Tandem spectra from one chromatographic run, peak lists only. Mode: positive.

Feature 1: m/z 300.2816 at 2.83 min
Product m/z	RelativeIntensity (%)
105.9929	32.70
140.1471	63.52
162.9737	100.00
180.9871	53.46
234.1263	34.59
235.1650	38.98
239.2356	40.87
240.0334	32.08
257.2474	35.22
263.7308	78.60

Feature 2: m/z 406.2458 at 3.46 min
Product m/z	RelativeIntensity (%)
139.0507	9.31
152.0565	11.87
157.0995	10.75
232.1128	13.72
250.1274	13.61
340.2110	7.88
372.2346	100.00
373.2391	25.90
374.2353	15.87
388.2303	14.22

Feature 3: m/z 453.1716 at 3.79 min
Product m/z	RelativeIntensity (%)
153.0288	5.33
199.1640	5.33
260.1452	5.33
300.8611	5.53
328.8653	4.54
337.1298	4.74
374.2178	8.40
413.2683	8.20
422.2244	5.53
453.1670	100.00

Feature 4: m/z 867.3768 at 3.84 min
Product m/z	RelativeIntensity (%)
176.1255	6.56
325.0627	7.12
437.1891	10.61
453.1667	100.00
453.2344	6.56
454.1679	27.10
455.1714	30.86
554.3446	8.10
659.9783	7.96
788.7950	7.68

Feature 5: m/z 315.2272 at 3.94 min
Product m/z	RelativeIntensity (%)
150.9758	8.16
180.9861	7.12
191.9988	7.71
210.8881	7.86
240.9844	10.83
296.2956	6.98
303.1823	7.12
313.2036	9.20
313.2784	7.42
315.2226	100.00

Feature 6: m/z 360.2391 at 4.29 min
Product m/z	RelativeIntensity (%)
125.0441	4.53
138.0399	3.85
139.0494	3.92
145.0973	3.77
185.1292	4.68
224.9059	4.53
226.9488	4.15
260.1389	5.58
302.1707	4.00
360.2345	100.00

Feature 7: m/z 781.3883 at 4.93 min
Product m/z	RelativeIntensity (%)
295.1086	9.05
307.1111	19.98
329.3248	6.51
341.0983	37.21
342.1016	18.43
343.0972	37.21
422.1581	100.00
423.1583	22.41
424.1528	47.58
425.1528	14.01

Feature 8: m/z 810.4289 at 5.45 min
Product m/z	RelativeIntensity (%)
309.1297	21.88
310.1291	11.85
321.1309	16.53
323.1234	11.69
355.1145	34.23
357.1105	24.38
436.1702	100.00
437.1751	29.05
438.1722	28.22
439.1746	16.03

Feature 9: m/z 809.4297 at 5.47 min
Product m/z	RelativeIntensity (%)
321.1250	14.12
323.1279	18.84
355.1128	51.81
356.1237	15.08
357.1122	30.93
358.1118	16.17
436.1723	100.00
437.1738	46.95
438.1730	40.19
439.1720	13.98

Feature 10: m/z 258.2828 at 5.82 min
Product m/z	RelativeIntensity (%)
96.0557	28.74
123.1203	29.93
133.0633	35.32
144.0012	29.33
155.0586	28.15
156.0265	29.33
177.0185	30.54
240.2744	32.34
247.2240	28.15
256.3023	100.00

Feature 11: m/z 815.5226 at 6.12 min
Product m/z	RelativeIntensity (%)
163.1097	8.44
218.0031	9.16
226.9604	8.80
440.8703	8.62
590.7682	9.34
684.7994	8.26
741.3694	9.88
751.3886	8.44
767.1690	9.16
815.5112	100.00

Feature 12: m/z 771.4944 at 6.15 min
Product m/z	RelativeIntensity (%)
268.9646	5.48
269.9511	5.48
424.8412	5.15
456.2657	5.26
460.1248	5.58
564.7979	4.82
639.2290	4.82
681.5909	5.58
694.6406	5.48
771.4849	100.00

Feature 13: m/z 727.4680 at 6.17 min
Product m/z	RelativeIntensity (%)
226.9546	4.80
282.1767	5.42
288.9152	4.90
320.9454	5.53
399.2192	4.80
603.0830	4.80
640.7791	5.21
683.8834	4.69
714.6647	4.90
727.4600	100.00

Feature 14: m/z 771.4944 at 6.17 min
Product m/z	RelativeIntensity (%)
185.1289	5.47
262.1129	5.10
318.1921	5.97
382.8740	6.22
413.2683	6.34
430.9286	5.22
546.0069	6.09
566.8896	8.09
579.2654	4.97
771.4865	100.00

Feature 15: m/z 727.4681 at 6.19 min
Product m/z	RelativeIntensity (%)
226.9457	5.29
274.8014	3.85
352.8923	3.07
535.7513	3.40
538.9202	3.59
626.7722	3.20
668.0245	3.27
670.8529	3.20
723.5060	3.00
727.4600	100.00

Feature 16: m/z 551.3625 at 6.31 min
Product m/z	RelativeIntensity (%)
141.0504	43.13
171.0633	37.62
252.1570	43.13
319.8510	41.29
456.7700	50.47
465.2458	100.00
466.2386	40.36
467.1456	41.29
519.4876	49.53
549.3395	38.53

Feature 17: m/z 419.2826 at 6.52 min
Product m/z	RelativeIntensity (%)
140.0545	73.67
155.0704	68.41
188.0636	70.18
207.0958	87.70
220.9500	70.18
251.9385	68.41
264.9380	70.18
272.9591	96.46
374.9046	84.17
377.3707	100.00

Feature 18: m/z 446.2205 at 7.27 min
Product m/z	RelativeIntensity (%)
128.9504	5.42
218.8593	3.57
226.9488	4.61
327.1931	4.16
328.1657	3.86
340.1476	7.73
443.2970	4.09
443.7376	4.61
444.2911	4.16
446.2156	100.00

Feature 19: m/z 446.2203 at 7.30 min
Product m/z	RelativeIntensity (%)
225.0372	5.68
273.2766	7.85
331.6643	5.68
337.2357	5.07
340.1358	5.68
371.2019	5.07
429.3649	5.68
443.3016	7.61
444.4587	5.55
446.2167	100.00

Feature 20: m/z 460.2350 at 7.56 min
Product m/z	RelativeIntensity (%)
146.1159	7.15
157.0856	7.50
209.1409	6.98
232.1320	7.15
259.0241	8.01
323.2683	6.81
326.9135	9.20
434.9137	7.67
457.3163	7.84
460.2314	100.00

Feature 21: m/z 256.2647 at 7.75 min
Product m/z	RelativeIntensity (%)
46.9985	5.38
156.8864	4.57
163.1515	3.76
165.9030	3.94
173.1048	3.94
197.1119	4.57
201.9238	4.21
231.9323	4.03
233.7420	4.75
256.2637	100.00

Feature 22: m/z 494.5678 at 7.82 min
Product m/z	RelativeIntensity (%)
153.0912	9.70
158.9645	10.83
226.9496	15.21
237.1832	10.27
341.1643	11.60
429.7508	11.60
437.2373	15.41
463.7799	10.27
491.3079	11.03
494.5648	100.00

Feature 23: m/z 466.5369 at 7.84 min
Product m/z	RelativeIntensity (%)
215.0938	8.71
240.2699	6.87
242.2883	14.90
282.0643	7.70
299.2494	8.04
351.8822	8.54
363.2113	7.87
389.8934	6.70
463.2740	8.88
466.5355	100.00

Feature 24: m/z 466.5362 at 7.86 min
Product m/z	RelativeIntensity (%)
220.9138	8.33
262.9332	6.87
336.1746	7.60
340.1706	5.41
375.8492	5.26
401.2356	5.26
462.4817	6.29
463.2909	9.06
464.8212	10.24
466.5331	100.00

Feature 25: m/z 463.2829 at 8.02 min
Product m/z	RelativeIntensity (%)
127.0732	85.70
145.1506	85.70
175.0317	87.81
187.0545	73.48
211.0620	100.00
241.8641	81.64
261.0169	75.55
299.0600	73.48
461.2801	85.70
461.3528	81.64

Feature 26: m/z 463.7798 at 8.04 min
Product m/z	RelativeIntensity (%)
195.0636	96.38
228.1413	74.99
239.9460	67.81
242.2912	69.65
315.1271	73.21
327.9218	87.49
329.9356	76.76
339.2059	80.32
395.2986	100.00
419.8660	82.10

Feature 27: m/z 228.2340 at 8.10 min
Product m/z	RelativeIntensity (%)
90.9785	7.26
95.0856	6.85
109.0745	7.66
128.9518	6.85
131.0040	6.59
145.9263	6.99
149.0482	7.93
186.9575	6.99
226.1740	8.06
228.2326	100.00

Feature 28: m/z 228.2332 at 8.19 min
Product m/z	RelativeIntensity (%)
125.9719	6.92
143.9591	5.48
149.1284	4.96
156.0673	6.52
163.9440	4.18
169.0755	6.40
186.9542	5.35
203.1414	5.09
212.0373	5.87
228.2316	100.00

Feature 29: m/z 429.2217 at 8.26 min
Product m/z	RelativeIntensity (%)
90.9748	4.22
226.9506	5.60
267.9848	5.78
314.8381	3.30
353.1603	3.30
381.1691	5.14
426.7489	3.67
427.2649	2.84
429.2187	100.00

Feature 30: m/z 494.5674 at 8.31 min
Product m/z	RelativeIntensity (%)
105.0698	6.39
226.9469	8.73
270.3088	5.74
288.9234	11.21
344.1644	6.13
356.9108	5.87
362.0327	6.91
392.2779	5.74
409.1828	5.74
494.5634	100.00

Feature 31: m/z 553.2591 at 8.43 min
Product m/z	RelativeIntensity (%)
181.0480	3.89
221.1091	3.66
226.9496	3.74
348.2408	3.58
372.7846	4.12
419.1779	7.93
443.8315	3.51
495.2357	3.96
551.3453	10.90
553.2546	100.00

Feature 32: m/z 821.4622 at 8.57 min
Product m/z	RelativeIntensity (%)
368.2008	15.04
396.2517	8.42
410.2093	11.35
412.2430	8.04
428.2231	25.37
446.2271	20.34
665.3438	21.19
666.3372	9.84
803.4423	13.24
821.4531	100.00

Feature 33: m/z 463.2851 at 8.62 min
Product m/z	RelativeIntensity (%)
158.9716	88.94
201.0702	77.80
242.2895	72.24
283.7945	77.80
286.9308	74.09
389.2091	72.24
430.9095	75.95
441.1519	100.00
443.2315	75.95
461.7390	94.51

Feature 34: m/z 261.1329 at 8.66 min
Product m/z	RelativeIntensity (%)
120.0442	5.32
159.1298	6.27
203.1355	5.73
210.0597	7.23
221.1799	5.73
258.1535	8.05
258.2814	9.28
259.0794	7.78
259.2819	5.87
261.1314	100.00

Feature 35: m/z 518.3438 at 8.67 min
Product m/z	RelativeIntensity (%)
158.9616	75.51
172.9657	100.00
200.9744	73.44
226.9524	73.44
270.3216	89.73
288.9062	73.44
318.9464	95.88
441.3110	77.53
485.7952	95.88
515.2880	81.61

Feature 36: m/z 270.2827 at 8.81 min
Product m/z	RelativeIntensity (%)
169.0432	6.11
219.0912	5.78
225.1679	8.09
229.1326	6.43
260.0417	6.11
270.2803	100.00

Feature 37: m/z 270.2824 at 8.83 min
Product m/z	RelativeIntensity (%)
91.0195	100.00
101.1391	77.78
181.1323	75.90
184.8848	68.47
196.0918	81.44
201.0718	70.36
223.2043	75.90
228.2297	81.44
231.0613	77.78
245.1817	90.69

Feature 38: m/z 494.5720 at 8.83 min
Product m/z	RelativeIntensity (%)
210.1160	3.81
242.2807	4.94
271.3185	4.07
313.6852	4.16
334.1720	4.33
369.7260	4.94
439.3037	4.33
489.8353	5.11
492.2722	4.42
494.5652	100.00

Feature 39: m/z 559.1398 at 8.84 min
Product m/z	RelativeIntensity (%)
226.9479	6.17
273.1802	5.37
285.1856	6.17
301.2110	100.00
302.2135	25.10
373.0955	6.85
389.2146	8.06
557.2735	6.17
557.4086	5.77
559.1329	14.10

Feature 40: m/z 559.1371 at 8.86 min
Product m/z	RelativeIntensity (%)
209.0327	8.64
289.1916	8.31
292.2550	7.64
301.2108	100.00
302.2145	25.90
319.2425	8.97
342.1782	10.96
363.1967	8.47
412.2845	8.14
559.1335	26.07

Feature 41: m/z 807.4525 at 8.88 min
Product m/z	RelativeIntensity (%)
174.0870	47.47
234.0948	50.52
318.1143	89.37
366.2365	68.68
368.1951	63.11
398.2263	100.00
446.1779	55.53
464.1850	98.52
789.4241	68.68
805.4496	54.05

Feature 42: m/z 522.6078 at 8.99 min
Product m/z	RelativeIntensity (%)
255.1055	59.40
270.3064	71.00
311.1820	59.40
337.1954	100.00
467.8392	60.87
482.3033	63.74
485.2927	63.74
519.3159	60.87
519.6561	60.87
520.5769	76.79

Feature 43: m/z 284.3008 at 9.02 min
Product m/z	RelativeIntensity (%)
97.0656	64.20
135.1173	71.60
149.1342	64.20
151.1472	61.71
157.1230	61.71
163.1443	100.00
177.1676	60.48
236.8328	59.25
237.1085	61.71
281.8961	59.25

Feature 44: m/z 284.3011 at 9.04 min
Product m/z	RelativeIntensity (%)
137.1349	54.87
149.1309	60.96
163.1462	53.64
181.1563	56.09
200.1993	60.96
205.9357	71.97
231.8981	59.73
242.2441	63.40
247.2415	100.00
266.2598	74.36

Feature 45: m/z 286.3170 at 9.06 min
Product m/z	RelativeIntensity (%)
128.1095	17.09
135.1173	17.52
147.1183	22.21
180.0771	20.51
186.1571	24.78
211.1683	17.52
245.8749	17.94
261.0833	22.65
268.3026	18.37
284.2946	100.00

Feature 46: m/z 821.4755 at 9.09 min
Product m/z	RelativeIntensity (%)
226.9511	56.04
258.1483	54.14
318.1110	56.04
351.2603	54.14
381.2604	56.70
384.2081	52.87
398.2293	100.00
447.2219	54.14
464.1859	95.53
803.4415	76.45

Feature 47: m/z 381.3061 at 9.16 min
Product m/z	RelativeIntensity (%)
107.9690	32.21
109.1011	65.77
110.1059	32.21
127.1115	100.00
243.0871	35.58
283.2643	32.88
315.2174	32.88
365.3434	80.53
378.1883	34.23
379.2048	48.99

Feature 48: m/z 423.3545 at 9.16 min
Product m/z	RelativeIntensity (%)
181.1950	75.43
186.1435	71.91
220.1035	70.15
220.9323	92.96
289.9749	61.39
291.3013	63.15
304.2216	100.00
327.8372	94.76
350.1612	63.15
401.3167	77.16

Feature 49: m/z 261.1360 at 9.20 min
Product m/z	RelativeIntensity (%)
98.9728	54.53
165.1041	81.82
205.1284	54.53
208.1404	62.31
217.1440	58.42
226.1555	67.54
259.0235	75.32
259.0842	54.53
259.1165	81.82
259.2831	100.00

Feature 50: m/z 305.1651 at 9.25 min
Product m/z	RelativeIntensity (%)
111.1170	28.57
129.9883	30.16
179.0323	27.78
238.9051	32.53
245.8817	30.94
283.9016	34.12
303.1016	100.00
303.1959	31.75
303.2271	27.78

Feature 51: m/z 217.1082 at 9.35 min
Product m/z	RelativeIntensity (%)
172.0937	10.64
214.1003	7.98
215.0972	7.20
217.1050	100.00

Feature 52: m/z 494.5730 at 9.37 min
Product m/z	RelativeIntensity (%)
164.0966	36.67
177.1159	34.67
226.9563	100.00
242.2803	31.34
288.9215	50.67
294.1735	31.34
294.9488	32.67
381.1961	35.34
415.2795	33.34
492.2642	33.34

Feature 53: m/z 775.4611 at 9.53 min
Product m/z	RelativeIntensity (%)
226.9524	14.29
366.2414	7.91
368.2007	7.91
385.2212	6.79
400.2253	6.49
432.2035	9.43
433.1996	6.39
771.4853	9.12
772.4871	7.30
775.4529	100.00

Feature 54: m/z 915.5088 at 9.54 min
Product m/z	RelativeIntensity (%)
145.0658	10.73
219.0973	9.96
226.9537	14.56
398.2290	12.07
403.9001	10.16
464.1829	14.75
465.2260	10.73
523.5950	11.30
912.5248	12.45
915.4993	100.00

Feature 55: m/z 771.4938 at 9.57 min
Product m/z	RelativeIntensity (%)
148.0712	15.25
226.9535	26.25
300.1391	18.38
366.2418	28.03
400.2328	27.81
431.9122	14.79
432.1985	100.00
433.2058	28.47
498.8988	18.84
771.4882	53.37

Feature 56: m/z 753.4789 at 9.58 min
Product m/z	RelativeIntensity (%)
105.0692	14.15
147.1223	10.36
157.1023	10.20
226.9518	21.72
344.2596	11.51
376.2337	27.47
377.2353	21.88
654.4006	16.11
751.4861	11.35
753.4706	100.00

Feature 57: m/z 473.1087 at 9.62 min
Product m/z	RelativeIntensity (%)
116.0515	14.66
168.0746	9.37
172.1148	32.59
251.1344	10.18
265.1659	9.37
271.9814	9.57
286.0415	10.18
289.0907	12.42
471.1028	100.00
471.2912	25.85

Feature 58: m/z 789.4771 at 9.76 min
Product m/z	RelativeIntensity (%)
226.9509	6.76
352.2267	4.14
366.2394	4.02
380.2505	4.61
382.2093	4.08
432.2045	3.79
433.1969	4.67
446.2217	5.19
447.2209	3.85
789.4683	100.00

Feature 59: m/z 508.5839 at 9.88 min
Product m/z	RelativeIntensity (%)
127.9981	12.57
171.0724	11.41
210.1161	10.06
242.2802	9.48
271.0761	9.48
318.7951	19.15
373.2162	11.22
437.2834	9.67
438.2368	9.67
508.5798	100.00

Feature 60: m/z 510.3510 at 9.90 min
Product m/z	RelativeIntensity (%)
158.9634	9.49
184.8904	8.79
285.3035	9.84
475.2885	11.25
499.8706	10.19
507.3236	13.54
507.8122	9.49
508.3314	9.67
508.5762	100.00
510.3493	55.03

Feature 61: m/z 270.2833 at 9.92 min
Product m/z	RelativeIntensity (%)
140.1092	100.00
156.9549	83.64
176.9786	80.00
185.0365	83.64
208.8863	65.44
221.9072	83.64
231.8425	70.92
252.2679	69.08
261.9449	100.00
268.3214	65.44

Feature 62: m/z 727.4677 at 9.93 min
Product m/z	RelativeIntensity (%)
179.0681	80.96
203.1370	84.13
224.8813	73.00
228.2058	90.48
252.8742	82.52
253.8792	95.21
329.2469	71.44
377.2173	74.61
480.1902	79.35
725.4625	100.00

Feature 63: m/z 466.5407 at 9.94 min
Product m/z	RelativeIntensity (%)
129.9878	2.96
214.2537	3.69
219.1413	2.74
242.2903	2.46
265.9615	5.59
463.2858	7.65
463.7769	4.97
464.2090	2.68
464.2985	7.26
466.5348	100.00

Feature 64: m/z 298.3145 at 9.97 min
Product m/z	RelativeIntensity (%)
91.8798	1.71
163.0206	1.63
182.1705	1.96
184.8897	3.47
185.8903	1.96
232.9803	1.88
238.9130	2.04
252.8729	2.73
283.1700	1.71
298.3118	100.00

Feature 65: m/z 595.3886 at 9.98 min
Product m/z	RelativeIntensity (%)
171.1012	9.80
239.7935	11.63
310.3184	11.43
327.1131	9.80
430.9101	11.22
470.2654	9.80
525.2896	11.43
532.3112	10.41
562.8831	10.61
595.3823	100.00

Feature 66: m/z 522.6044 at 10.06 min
Product m/z	RelativeIntensity (%)
270.3125	2.31
271.3174	0.89
340.7010	0.81
388.8556	1.75
457.0688	0.79
490.3076	0.79
503.3297	0.93
505.2109	0.86
520.5820	2.33
522.5974	100.00

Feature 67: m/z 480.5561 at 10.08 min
Product m/z	RelativeIntensity (%)
129.9861	3.23
139.1501	3.05
184.8880	3.48
208.0334	2.99
250.0262	3.36
260.0968	3.30
437.2802	3.11
441.2974	3.72
477.7870	3.05
480.5490	100.00

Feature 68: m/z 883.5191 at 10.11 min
Product m/z	RelativeIntensity (%)
158.9635	9.81
226.9490	25.56
270.9393	9.41
270.9786	9.61
329.2477	10.63
394.2111	13.29
522.6008	20.65
540.2630	12.48
880.5405	11.25
883.5093	100.00

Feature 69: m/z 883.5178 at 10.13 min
Product m/z	RelativeIntensity (%)
226.9502	6.32
315.2176	5.72
368.2135	5.42
394.2189	7.13
400.2339	6.43
467.5330	8.94
474.2947	7.13
540.2538	5.72
541.2625	5.52
883.5058	100.00

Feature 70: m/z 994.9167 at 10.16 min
Product m/z	RelativeIntensity (%)
158.9620	6.95
226.9493	20.52
430.9174	6.18
495.2982	6.01
522.5967	100.00
523.5983	49.37
524.6072	8.67
525.3001	6.52
525.3931	9.44
994.9034	10.04

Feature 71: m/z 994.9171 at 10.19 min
Product m/z	RelativeIntensity (%)
158.9609	12.94
163.1122	7.34
226.9501	15.55
294.9738	7.59
495.3001	12.07
522.5962	100.00
523.5973	49.76
524.6060	11.94
991.6176	9.20
994.9117	11.32

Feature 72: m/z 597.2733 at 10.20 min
Product m/z	RelativeIntensity (%)
166.0916	10.80
226.9517	25.46
325.1141	26.56
528.2748	16.30
559.2946	14.47
560.3009	17.76
561.2872	15.93
595.2706	100.00
595.3792	47.80
597.2675	57.32

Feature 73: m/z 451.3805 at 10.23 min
Product m/z	RelativeIntensity (%)
132.9923	26.63
203.0240	27.80
213.9762	30.18
325.0653	23.66
394.2766	30.18
413.2682	42.60
431.3170	23.66
448.2823	46.74
448.9247	24.25
449.3921	100.00

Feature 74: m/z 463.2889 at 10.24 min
Product m/z	RelativeIntensity (%)
218.9238	22.22
226.9463	40.92
298.1436	21.22
381.2093	20.70
394.2054	22.22
460.4700	24.24
461.1537	26.27
461.1911	20.70
461.2952	23.74
463.2840	100.00

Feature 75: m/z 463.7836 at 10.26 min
Product m/z	RelativeIntensity (%)
157.0451	65.49
226.9509	50.58
303.0636	63.22
381.1551	58.64
393.2038	51.74
394.2135	51.74
401.8358	50.58
443.8211	52.85
462.2723	55.16
463.7786	100.00

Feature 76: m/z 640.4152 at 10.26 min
Product m/z	RelativeIntensity (%)
158.9786	25.85
265.9705	26.42
271.1424	30.35
407.3152	28.65
504.4335	25.85
519.1175	26.42
571.3617	33.71
591.3007	26.42
606.4023	26.97
640.4109	100.00

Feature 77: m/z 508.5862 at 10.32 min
Product m/z	RelativeIntensity (%)
178.1114	2.91
200.8638	3.73
231.0803	3.32
330.8712	4.54
333.2063	3.86
424.1730	2.98
456.8441	3.12
460.1462	3.52
482.8159	3.12
508.5800	100.00

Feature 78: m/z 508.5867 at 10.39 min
Product m/z	RelativeIntensity (%)
184.8829	7.19
221.1917	4.44
226.9563	10.11
230.9232	4.17
231.1198	4.26
256.2987	6.39
421.2224	7.81
437.2227	4.44
442.2551	4.79
508.5802	100.00

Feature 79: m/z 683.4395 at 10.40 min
Product m/z	RelativeIntensity (%)
226.9517	14.87
240.9079	10.36
275.0626	8.11
297.3098	8.11
431.3301	8.26
496.2664	7.35
613.3472	8.11
650.4169	10.81
681.4747	9.46
683.4341	100.00

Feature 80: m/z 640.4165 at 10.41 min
Product m/z	RelativeIntensity (%)
170.0907	21.22
173.0883	21.22
226.9590	28.78
244.1214	26.42
283.2566	30.19
294.9812	24.06
320.8533	27.83
376.2184	21.69
569.3203	30.65
640.4069	100.00

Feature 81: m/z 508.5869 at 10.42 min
Product m/z	RelativeIntensity (%)
256.2983	27.46
274.8082	25.50
275.2735	25.50
284.2955	30.41
396.9083	24.51
405.3000	100.00
437.2450	43.64
489.3965	30.41
492.3327	25.00
506.3291	27.95

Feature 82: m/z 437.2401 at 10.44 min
Product m/z	RelativeIntensity (%)
166.0916	7.29
199.1385	8.53
205.0478	9.61
210.1252	9.15
250.9962	7.44
287.1488	8.06
320.8672	13.18
402.2505	8.99
434.2844	11.16
437.2351	100.00

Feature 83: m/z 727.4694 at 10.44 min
Product m/z	RelativeIntensity (%)
226.9537	8.59
311.1816	8.59
368.2706	7.45
393.3051	8.26
418.9510	7.62
559.1837	8.43
592.8141	11.83
657.3591	15.23
725.1076	7.78
727.4598	100.00

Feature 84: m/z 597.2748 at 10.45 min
Product m/z	RelativeIntensity (%)
226.9487	15.37
325.1175	14.97
327.1147	18.51
361.0881	14.97
559.2916	35.38
560.3013	17.69
561.2831	24.49
595.2679	95.90
595.3821	72.27
597.2662	100.00

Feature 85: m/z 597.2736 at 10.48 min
Product m/z	RelativeIntensity (%)
226.9504	11.33
325.1165	21.58
326.1174	15.53
362.9222	13.77
559.2899	45.31
560.2969	10.64
561.2898	26.95
595.2666	82.71
595.3825	46.39
597.2662	100.00

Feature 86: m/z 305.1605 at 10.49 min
Product m/z	RelativeIntensity (%)
216.9028	9.11
263.8846	9.30
303.1039	14.79
303.1383	7.97
305.1566	100.00

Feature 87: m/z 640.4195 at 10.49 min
Product m/z	RelativeIntensity (%)
141.0532	15.58
255.2449	14.28
261.1280	15.27
283.2752	18.18
304.9718	13.31
368.7825	14.28
530.8300	13.31
569.3039	44.81
607.8717	13.31
640.4124	100.00

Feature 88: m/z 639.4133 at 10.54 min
Product m/z	RelativeIntensity (%)
130.1576	8.83
233.0994	7.79
239.0891	7.79
266.9681	8.65
283.2643	9.86
437.2602	8.31
503.9144	7.96
569.3388	13.15
637.3875	10.38
639.4043	100.00

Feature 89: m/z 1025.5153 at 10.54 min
Product m/z	RelativeIntensity (%)
451.2951	44.09
487.2729	86.43
488.2701	23.52
489.2651	49.07
522.5930	26.32
523.2497	100.00
524.2496	23.68
525.2453	97.51
526.2490	38.94
527.2446	27.42

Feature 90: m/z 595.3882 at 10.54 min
Product m/z	RelativeIntensity (%)
184.8883	14.98
252.8728	16.72
256.9658	16.89
292.9649	17.25
454.2960	14.64
525.2486	20.73
526.2493	14.64
527.2457	14.81
553.4504	13.76
595.3846	100.00

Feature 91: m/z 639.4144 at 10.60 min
Product m/z	RelativeIntensity (%)
226.9559	9.34
282.9366	6.26
283.2699	5.81
298.9248	6.72
362.9253	6.49
552.1536	6.60
569.3173	15.38
636.4332	5.81
637.3907	6.84
639.4066	100.00

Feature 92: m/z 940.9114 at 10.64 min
Product m/z	RelativeIntensity (%)
226.9512	22.24
265.9648	8.79
309.0031	6.12
362.9256	17.36
430.9189	7.01
522.5963	100.00
523.5990	36.38
524.6085	7.68
566.8949	10.01
634.8749	8.12

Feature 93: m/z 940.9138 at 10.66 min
Product m/z	RelativeIntensity (%)
226.9505	12.89
430.9132	4.22
434.9257	4.06
441.3035	4.30
498.8952	7.95
522.5961	100.00
523.6002	33.57
524.6046	11.44
702.8625	4.30
906.8152	4.14

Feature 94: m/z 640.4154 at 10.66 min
Product m/z	RelativeIntensity (%)
108.0808	27.16
184.8914	17.89
270.9730	16.29
283.2625	24.28
312.2966	16.62
508.8111	16.62
569.3069	24.60
570.3144	18.85
637.4238	16.62
640.4120	100.00

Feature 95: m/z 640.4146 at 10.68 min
Product m/z	RelativeIntensity (%)
158.9645	13.23
223.0926	14.51
223.1342	15.27
265.9712	16.03
283.2680	18.58
441.3032	19.60
569.3219	23.41
570.3145	14.76
638.4335	13.74
640.4103	100.00

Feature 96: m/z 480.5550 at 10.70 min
Product m/z	RelativeIntensity (%)
243.9441	1.91
256.2980	3.08
281.9164	2.25
391.3429	2.06
441.2961	32.20
442.3003	7.43
443.3083	3.00
444.3247	1.99
478.2793	1.99
480.5508	100.00

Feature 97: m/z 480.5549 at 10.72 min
Product m/z	RelativeIntensity (%)
245.8750	2.04
270.3112	1.71
289.1897	1.83
311.1963	1.95
441.2979	41.67
442.2995	7.50
443.3008	2.37
477.7793	3.30
478.8282	2.13
480.5491	100.00

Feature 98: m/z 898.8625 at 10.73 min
Product m/z	RelativeIntensity (%)
226.9532	12.67
265.9547	10.53
352.8939	7.48
362.9203	11.15
442.8874	7.79
480.5502	100.00
481.5509	43.97
482.5520	11.91
498.8942	9.31
508.9448	8.40

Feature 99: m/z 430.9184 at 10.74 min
Product m/z	RelativeIntensity (%)
158.9640	22.89
226.9523	100.00
227.9550	8.72
265.9602	5.65
294.9368	9.71
305.1185	5.15
415.2580	7.53
428.2423	4.86
429.2379	13.18
429.3172	27.25

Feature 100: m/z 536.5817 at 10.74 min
Product m/z	RelativeIntensity (%)
122.0969	9.31
200.9561	7.20
226.9507	13.17
257.2651	6.96
265.9675	7.58
284.2969	10.31
286.3005	7.20
401.9371	15.77
534.5816	8.57
536.5770	100.00

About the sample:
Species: Cyanobacteria
Acquired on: maXis
Preparation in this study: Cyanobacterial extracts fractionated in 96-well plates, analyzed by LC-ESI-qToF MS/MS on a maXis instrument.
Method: LC-ESI-qToF MS/MS, maXis
Title: Cyanobacteria
Repository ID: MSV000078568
